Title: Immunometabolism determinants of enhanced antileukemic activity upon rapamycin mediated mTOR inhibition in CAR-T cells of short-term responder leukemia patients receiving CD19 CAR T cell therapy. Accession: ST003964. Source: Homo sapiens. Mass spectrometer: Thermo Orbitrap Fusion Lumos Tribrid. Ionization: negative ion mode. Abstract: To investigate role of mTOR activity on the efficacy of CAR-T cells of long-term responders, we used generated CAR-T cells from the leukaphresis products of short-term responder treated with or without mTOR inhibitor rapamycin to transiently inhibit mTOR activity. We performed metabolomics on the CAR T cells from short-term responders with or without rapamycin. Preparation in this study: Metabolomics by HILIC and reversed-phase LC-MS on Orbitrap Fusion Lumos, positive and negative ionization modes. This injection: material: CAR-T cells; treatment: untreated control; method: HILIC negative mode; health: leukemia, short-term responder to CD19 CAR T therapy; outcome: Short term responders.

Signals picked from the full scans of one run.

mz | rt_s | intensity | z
585.5106 | 68 | 4.0e5 | -
321.1741 | 68 | 3.8e5 | -
325.2748 | 68 | 3.4e5 | -
213.9638 | 68 | 3.2e5 | -
353.3061 | 68 | 2.5e5 | -
126.0197 | 68 | 2.5e5 | -
223.1341 | 68 | 1.5e5 | -
104.0100 | 68 | 1.5e5 | -
215.1289 | 68 | 1.4e5 | -
459.3326 | 68 | 1.3e5 | -
243.1237 | 68 | 1.2e5 | -
173.0455 | 68 | 1.1e5 | -
131.0350 | 68 | 1.1e5 | -
71.9985 | 68 | 8.9e4 | -
71.9997 | 68 | 8.5e4 | -
118.9269 | 68 | 5.5e5 | -
187.0976 | 68 | 3.8e5 | -
157.1234 | 68 | 3.6e5 | -
211.0976 | 68 | 3.5e5 | -
669.4379 | 68 | 3.2e5 | -
341.2698 | 68 | 3.1e5 | -
277.2172 | 68 | 2.9e5 | -
213.1859 | 68 | 2.8e5 | -
369.3009 | 68 | 2.0e5 | -
174.9340 | 68 | 1.8e5 | -
152.0353 | 68 | 1.7e5 | -
251.2018 | 68 | 1.6e5 | -
367.2856 | 68 | 1.3e5 | -
375.2750 | 68 | 1.3e5 | -
226.1084 | 68 | 9.6e4 | -
245.1032 | 68 | 9.4e4 | -
397.3320 | 68 | 9.1e4 | -
96.0092 | 68 | 8.8e4 | -
257.1028 | 68 | 8.7e4 | -
167.1077 | 68 | 8.3e4 | -
167.0713 | 68 | 7.8e4 | -
407.2572 | 69 | 4.3e5 | -
241.9962 | 69 | 4.1e5 | -
414.2866 | 69 | 3.8e5 | -
195.1027 | 69 | 3.6e5 | -
361.2597 | 69 | 3.2e5 | -
457.2264 | 69 | 2.7e5 | -
355.1949 | 69 | 2.2e5 | -
171.1391 | 69 | 2.2e5 | -
145.0507 | 69 | 1.6e5 | -
242.9945 | 69 | 1.5e5 | -
155.0714 | 69 | 1.5e5 | -
363.2527 | 69 | 1.3e5 | -
353.2696 | 69 | 1.2e5 | -
173.0819 | 69 | 1.2e5 | -
83.0139 | 69 | 1.1e5 | -
383.3165 | 69 | 1.1e5 | -
88.0151 | 69 | 8.9e4 | -
355.3221 | 69 | 8.5e4 | -
214.1448 | 69 | 8.1e4 | -
341.1793 | 69 | 4.0e5 | -
295.2277 | 69 | 3.4e5 | -
652.3177 | 69 | 3.1e5 | -
403.2704 | 69 | 2.7e5 | -
288.0132 | 69 | 2.5e5 | -
199.1704 | 69 | 2.4e5 | -
226.0615 | 69 | 2.4e5 | -
227.0589 | 69 | 2.0e5 | -
456.2030 | 69 | 1.9e5 | -
341.3060 | 69 | 1.6e5 | -
232.9791 | 69 | 1.5e5 | -
296.9814 | 69 | 1.4e5 | -
339.2542 | 69 | 1.4e5 | -
293.2120 | 69 | 1.2e5 | -
150.0092 | 69 | 1.1e5 | -
323.2594 | 69 | 9.9e4 | -
313.1482 | 69 | 8.3e4 | -
449.1742 | 70 | 4.8e5 | -
313.2749 | 70 | 2.6e5 | -
239.1765 | 70 | 1.9e5 | -
433.0119 | 70 | 1.8e5 | -
242.0129 | 70 | 1.7e5 | -
327.2905 | 70 | 1.7e5 | -
267.1965 | 70 | 1.2e5 | -
166.9937 | 70 | 1.1e5 | -
133.9918 | 70 | 7.0e4 | -
243.0097 | 71 | 5.5e5 | -
179.0382 | 71 | 5.5e5 | -
241.1810 | 71 | 5.1e5 | -
257.1758 | 71 | 4.5e5 | 1
227.1653 | 71 | 4.5e5 | -
311.2228 | 71 | 4.2e5 | 1
283.1915 | 71 | 3.1e5 | -
249.1860 | 71 | 3.0e5 | -
290.9687 | 71 | 2.9e5 | -
114.9493 | 71 | 2.8e5 | -
193.1598 | 71 | 2.6e5 | -
263.9498 | 71 | 2.2e5 | -
203.0020 | 71 | 1.9e5 | -
151.0401 | 71 | 1.8e5 | -
226.1449 | 71 | 1.6e5 | -
132.9919 | 71 | 1.4e5 | -
143.1078 | 71 | 1.3e5 | -
321.2435 | 71 | 1.3e5 | -
335.2228 | 71 | 1.1e5 | -
